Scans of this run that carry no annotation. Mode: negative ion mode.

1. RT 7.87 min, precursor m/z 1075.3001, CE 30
1075.2670 83
1075.3069 100

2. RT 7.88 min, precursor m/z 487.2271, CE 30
356.1528 28
487.2200 100

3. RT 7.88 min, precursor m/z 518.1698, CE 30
128.0336 30
239.0600 20
240.0700 20
265.1469 72
518.1743 100

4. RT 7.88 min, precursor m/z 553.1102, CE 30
141.0256 3
295.0302 4
406.0647 3
424.0708 5
424.0896 8
509.1158 18
535.1051 26
553.1101 100

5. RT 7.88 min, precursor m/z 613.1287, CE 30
515.1548 19
553.1143 100

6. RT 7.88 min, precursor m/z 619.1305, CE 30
559.1159 31
559.1263 14
619.1334 100

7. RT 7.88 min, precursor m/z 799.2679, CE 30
415.1411 16
739.2537 100
739.2875 13

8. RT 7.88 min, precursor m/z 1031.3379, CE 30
515.1571 100

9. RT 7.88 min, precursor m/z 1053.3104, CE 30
1053.2856 15
1053.3118 100

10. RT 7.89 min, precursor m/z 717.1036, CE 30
635.1020 13
657.0629 41
657.0969 100
681.0126 9
681.0730 30
717.1031 36

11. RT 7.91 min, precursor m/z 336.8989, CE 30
222.9421 10
225.0248 8
225.2581 6
258.9210 32
274.8858 100
318.8950 21

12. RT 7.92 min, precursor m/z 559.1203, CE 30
128.0344 1
239.0704 5
279.0574 5
301.0250 1
430.0707 13
497.1301 1
500.9844 2
515.1388 9
541.1038 5
541.1281 10
559.1156 100

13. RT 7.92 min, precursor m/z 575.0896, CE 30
531.1107 100
557.0878 68

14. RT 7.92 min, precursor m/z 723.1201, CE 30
141.0132 23
559.0968 31
641.0896 16
641.1429 16
663.1094 100

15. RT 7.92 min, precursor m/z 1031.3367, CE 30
515.1702 100

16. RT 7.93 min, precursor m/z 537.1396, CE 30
128.0364 5
239.0678 1
279.0610 27
346.0933 1
390.0899 4
408.1024 9
457.1298 1
475.1234 1
475.1444 3
493.1488 1
519.1332 20
537.1368 100

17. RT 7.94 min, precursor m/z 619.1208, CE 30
59.0134 8
559.1056 54
559.1312 43
583.0644 20
600.8210 20
619.1166 100

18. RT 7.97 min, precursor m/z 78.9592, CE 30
61.9626 18
62.9652 55
78.9614 100

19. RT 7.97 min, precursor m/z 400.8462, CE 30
260.8622 10
340.8289 100

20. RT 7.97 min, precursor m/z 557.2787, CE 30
127.0526 8
411.2116 14
540.2522 10
557.2786 100

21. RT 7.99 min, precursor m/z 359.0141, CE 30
59.0138 19
61.9899 4
173.0095 11
216.9971 12
217.0079 22
232.9471 4
256.8843 4
258.9272 33
260.8671 74
270.8982 4
340.8311 100

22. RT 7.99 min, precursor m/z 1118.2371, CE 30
1038.2561 4
1038.2916 2
1118.2411 100

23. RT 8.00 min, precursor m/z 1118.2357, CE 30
1038.2861 2
1118.2404 100

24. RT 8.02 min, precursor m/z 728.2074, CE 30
61.9883 100
141.0200 26
587.1897 49
622.3303 19
666.2682 6
668.3127 32

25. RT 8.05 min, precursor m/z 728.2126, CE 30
61.9890 15
141.0175 1
161.0497 1
425.1254 1
587.1910 2
728.2143 100

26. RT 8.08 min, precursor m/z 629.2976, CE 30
141.0219 4
629.2929 100

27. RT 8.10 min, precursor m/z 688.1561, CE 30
59.0154 11
430.0876 10
559.1263 100
625.8572 12
626.4875 47
670.1099 36
670.1331 49
670.1571 49
683.6144 37
684.3073 68

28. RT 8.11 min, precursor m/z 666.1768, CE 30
101.0258 1
141.0192 2
180.0579 1
279.0488 1
279.0645 1
342.1134 3
408.1071 2
519.1282 3
537.1495 1
537.1645 1
546.1823 1
573.7353 1
584.8642 1
603.9890 1
648.1782 10
648.2124 1
648.3644 1
664.0698 1
666.1860 100

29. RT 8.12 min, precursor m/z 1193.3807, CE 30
1133.3656 100

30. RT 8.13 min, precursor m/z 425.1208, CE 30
59.0146 34
61.9892 100
128.0378 12
135.0586 6
169.0621 22
260.9670 27
292.9363 47
298.9019 38
304.0620 58
304.0764 10
344.8625 15
362.8545 42

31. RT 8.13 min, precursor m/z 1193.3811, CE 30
1133.3666 100
1133.4362 3

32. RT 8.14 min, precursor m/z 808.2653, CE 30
141.0267 8
145.0964 4
220.0894 7
262.0986 15
304.1001 25
364.1187 11
382.1353 7
586.2056 11
706.2117 13
706.2568 19
748.2538 100
748.2899 6
790.2772 26

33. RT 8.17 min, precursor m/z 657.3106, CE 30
59.0118 1
141.0140 7
519.1931 5
613.3635 4
657.3123 100

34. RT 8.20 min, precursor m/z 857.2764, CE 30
89.0243 3
141.0175 4
143.0343 7
161.0436 15
179.0558 17
281.0876 3
323.0981 14
341.1083 100
491.1588 9
575.1847 7
635.2119 29
677.2260 21
719.2386 26
737.2305 7
737.2534 8
797.2486 33
797.2706 14

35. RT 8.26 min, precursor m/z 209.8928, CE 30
78.9589 100
89.0037 6
158.9252 26

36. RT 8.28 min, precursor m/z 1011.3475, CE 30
304.1073 9
364.1143 3
454.1451 7
454.1596 8
508.1707 6
526.1754 29
610.2244 3
909.3317 11
951.3311 100
951.3970 8
993.2942 4
993.3566 36

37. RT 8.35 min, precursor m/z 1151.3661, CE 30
61.9884 6
436.1923 5
665.2047 7
827.2561 34
869.2599 21
971.3275 37
989.3049 8
989.3316 56
1031.3252 100
1031.3583 33
1031.3925 13
1079.9965 4
1133.3101 18
1133.3469 8
1133.3782 29
1133.4198 22
1133.4623 18
1151.3615 29

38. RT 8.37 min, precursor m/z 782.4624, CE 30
224.0383 2
225.2569 1
226.0671 1
646.2325 3
698.7343 3
764.7454 3
782.4717 100

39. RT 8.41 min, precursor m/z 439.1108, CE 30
265.1472 100

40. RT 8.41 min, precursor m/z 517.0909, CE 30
265.1464 100
418.7426 4
436.8480 6
498.7319 5

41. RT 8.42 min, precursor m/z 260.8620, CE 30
59.0152 36
78.9580 100
96.9701 16
116.9536 51
157.0153 8
157.0228 23
158.9205 44
158.9303 18
158.9981 11
176.9311 24
176.9521 8
178.9288 24
178.9457 24
180.9420 16
200.9946 34
201.0194 9
216.9154 36
226.1521 9
242.8958 66
260.8653 92

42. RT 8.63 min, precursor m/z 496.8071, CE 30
59.0169 6
128.0381 4
142.0215 3
238.8952 100
318.8496 14
318.8747 32
390.8454 10
396.8623 5
398.8370 25
414.8455 21
416.7684 21
418.8509 10
434.8117 5
434.8424 11
442.8147 21
452.8416 27
460.7535 43
460.8264 22
460.8589 16
460.8800 5
478.7665 39
478.8616 23

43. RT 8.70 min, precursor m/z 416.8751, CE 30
59.0144 46
78.9606 16
158.9214 36
200.9895 13
232.9270 14
238.8762 15
238.8959 100
256.9021 30
265.1602 46
317.8916 27
318.8496 15
318.8647 48
328.8479 28
336.8677 29
338.8470 16
354.8235 12
354.8626 38
354.8788 24
356.8051 29
372.7970 18
380.8095 12
380.8295 18
380.8465 60
380.9145 23
380.9738 43
398.8195 15
398.8477 34
398.8706 17

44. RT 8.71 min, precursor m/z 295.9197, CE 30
59.0145 12
61.9888 24
217.9467 6
234.9210 42
259.9575 26
260.8583 100

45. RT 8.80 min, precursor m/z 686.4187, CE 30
141.0206 1
526.8793 1
637.6988 3
642.3929 21
686.4250 100

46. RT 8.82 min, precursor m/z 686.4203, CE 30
59.0145 2
141.0229 3
385.2447 1
598.4189 2
615.2866 1
642.3667 5
642.3973 11
642.4193 2
650.7058 3
686.4202 100

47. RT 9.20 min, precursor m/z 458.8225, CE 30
59.0122 25
61.9871 8
158.9240 13
238.8942 31
314.8911 30
318.8517 12
358.8714 13
370.8339 26
378.8364 20
380.8109 20
380.8863 33
396.8092 7
396.8676 31
396.8791 80
396.9155 7
398.8245 20
414.8027 35
414.8466 48
420.7878 54
422.8576 100
422.8875 53
422.9131 14
440.8070 75
440.8819 76

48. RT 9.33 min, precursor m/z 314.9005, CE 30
59.0160 4
61.9893 100
78.9632 7
96.9591 4
114.9286 12
116.9287 19
117.0057 10
140.9873 7
158.8932 14
160.0342 7
188.9448 15
214.9715 19
216.9070 10
223.0373 6
230.9063 8
232.9393 29
233.9204 11
252.8794 18
254.8788 5
254.9142 4
254.9635 15
255.2279 25
258.9133 4
260.9142 8
278.8694 5
278.8788 24
296.8384 9
296.8666 25

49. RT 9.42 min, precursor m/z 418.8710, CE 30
59.0148 8
60.9949 4
78.9607 6
158.9246 6
238.8909 13
258.9288 8
260.8608 19
276.9265 6
300.8479 4
318.8580 37
318.9462 9
319.8772 18
337.8903 20
338.8617 9
340.8303 100
356.8081 9
356.8611 12
356.8832 3
358.8369 30
358.8694 16
358.9185 5
382.8236 7
382.8462 14
382.9642 10

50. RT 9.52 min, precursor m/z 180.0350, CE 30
59.0128 82
60.0192 14
61.9895 29
78.9597 91
79.9562 100
135.0453 32
137.0118 22

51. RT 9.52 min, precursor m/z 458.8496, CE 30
59.0145 3
238.8935 3
300.8399 18
332.8912 23
358.9210 6
362.8606 20
380.8436 12
380.8628 4
396.8593 13
396.8800 38
396.9069 13
402.7672 8
404.9175 4
416.8442 22
422.8645 100
440.8309 4

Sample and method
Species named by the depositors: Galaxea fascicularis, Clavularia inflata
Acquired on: ABI Sciex 6600 TripleTOF
Study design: Two symbiotic corals, the stony coral Galaxea fascicularis and the soft coral Clavularia inflata, were exposed to acute heat stress (33 °C for 72 h) or kept at 27 °C. Whole holobiont metabolomes were compared to identify lineage-specific thermal responses.
Treatment: control (27 °C)
Method: HILIC, negative mode
Material: whole coral holobiont
Time: 72 h
Run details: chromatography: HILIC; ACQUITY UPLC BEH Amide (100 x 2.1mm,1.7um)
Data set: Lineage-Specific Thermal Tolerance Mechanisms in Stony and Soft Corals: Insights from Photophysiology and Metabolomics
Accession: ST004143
